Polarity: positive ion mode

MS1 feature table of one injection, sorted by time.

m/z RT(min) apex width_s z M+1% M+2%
670.638 17.56 2.9e1 8 - - -
197.974 17.56 2.7e1 17 - - -
655.611 17.56 2.3e1 2 - - -
421.329 17.56 2.2e1 7 - - -
124.093 17.56 1.3e1 5 - - -
700.669 17.57 3.7e1 5 - - -
706.730 17.57 3.5e1 4 - - -
537.921 17.57 2.4e1 6 - - -
569.849 17.57 1.6e1 9 - - -
508.939 17.57 1.4e1 3 - - -
243.127 17.57 1.3e1 5 - - -
583.601 17.58 3.9e1 9 - - -
182.192 17.58 3.8e1 15 - - -
600.533 17.58 3.2e1 4 - - -
694.709 17.58 2.6e1 3 - - -
587.526 17.58 2.4e1 8 - - -
619.464 17.58 2.0e1 4 - - -
102.089 17.58 1.5e1 6 - - -
658.627 17.59 4.0e1 10 - - -
102.128 17.59 3.9e1 16 - - -
561.518 17.59 2.6e1 13 - - -
673.650 17.59 2.2e1 9 - - -
702.685 17.60 3.6e1 4 - - -
692.719 17.60 3.5e1 4 - - -
595.594 17.60 3.4e1 4 - - -
496.485 17.60 2.6e1 9 - - -
462.861 17.60 2.5e1 5 - - -
535.505 17.60 2.0e1 4 - - -
112.088 17.60 1.4e1 6 - - -
170.099 17.60 1.2e1 4 - - -
468.110 17.61 4.8e1 2 - - -
186.152 17.61 4.1e1 4 - - -
105.957 17.61 4.0e1 5 - - -
326.877 17.61 3.1e1 6 - - -
601.550 17.61 3.1e1 5 - - -
902.705 17.61 2.0e1 5 - - -
598.825 17.61 1.9e1 9 - - -
682.606 17.61 1.7e1 5 - - -
553.541 17.61 2.7e1 4 - - -
773.806 17.61 2.1e1 5 - - -
443.326 17.61 1.9e1 5 - - -
722.922 17.61 1.8e1 8 - - -
530.843 17.62 3.6e1 12 - - -
668.619 17.62 3.3e1 5 - - -
612.642 17.62 2.3e1 4 - - -
518.476 17.62 1.7e1 4 - - -
589.539 17.63 3.4e1 5 - - -
1221.764 17.63 2.8e1 5 - - -
401.937 17.64 5.4e1 4 - - -
970.699 17.64 2.1e1 5 - - -
1223.735 17.64 1.7e1 6 - - -
686.653 17.65 2.9e1 4 - - -
1023.677 17.65 2.5e1 8 - - -
431.924 17.65 2.3e1 4 - - -
1106.701 17.65 2.1e1 6 - - -
612.549 17.65 2.0e1 4 - - -
803.784 17.65 1.9e1 2 - - -
1074.752 17.66 5.2e1 7 - - -
909.792 17.66 2.3e1 6 - - -
570.497 17.66 1.8e1 4 - - -
1021.665 17.67 4.4e1 4 - - -
614.574 17.67 3.1e1 8 - - -
703.871 17.67 3.0e1 11 - - -
718.706 17.67 2.6e1 3 - - -
766.744 17.67 2.0e1 4 - - -
1111.804 17.67 1.9e1 3 - - -
609.464 17.67 4.6e1 4 - - -
1221.749 17.67 3.6e1 8 - - -
1421.795 17.67 3.2e1 3 - - -
728.726 17.67 3.0e1 4 - - -
572.521 17.67 2.2e1 3 - - -
1038.722 17.67 2.1e1 3 - - -
772.869 17.67 1.9e1 5 - - -
1210.710 17.68 3.4e1 4 - - -
567.578 17.68 3.0e1 5 - - -
229.141 17.68 2.9e1 3 - - -
541.548 17.68 2.2e1 6 - - -
1081.814 17.69 4.9e1 9 - - -
1013.832 17.69 4.5e1 5 - - -
1382.738 17.69 4.3e1 8 - - -
1346.699 17.69 3.3e1 11 - - -
1278.707 17.69 3.2e1 10 1 78 -
680.688 17.69 3.2e1 5 - - -
1222.781 17.69 2.8e1 3 - - -
675.654 17.69 2.7e1 4 - - -
542.564 17.69 2.2e1 3 - - -
722.421 17.69 1.7e1 16 - - -
638.661 17.70 5.0e1 5 - - -
1149.802 17.70 3.2e1 8 - - -
975.811 17.70 3.1e1 6 1 42 -
1045.767 17.70 3.0e1 7 - - -
1126.769 17.70 2.5e1 6 - - -
506.467 17.70 2.2e1 5 - - -
1061.772 17.70 1.6e1 5 - - -
932.760 17.70 1.6e1 5 - - -
666.812 17.71 4.7e1 14 - - -
1314.767 17.71 4.6e1 3 1 31 -
609.452 17.71 4.1e1 4 - - -
1450.730 17.71 3.6e1 4 - - -
771.841 17.71 3.2e1 5 - - -
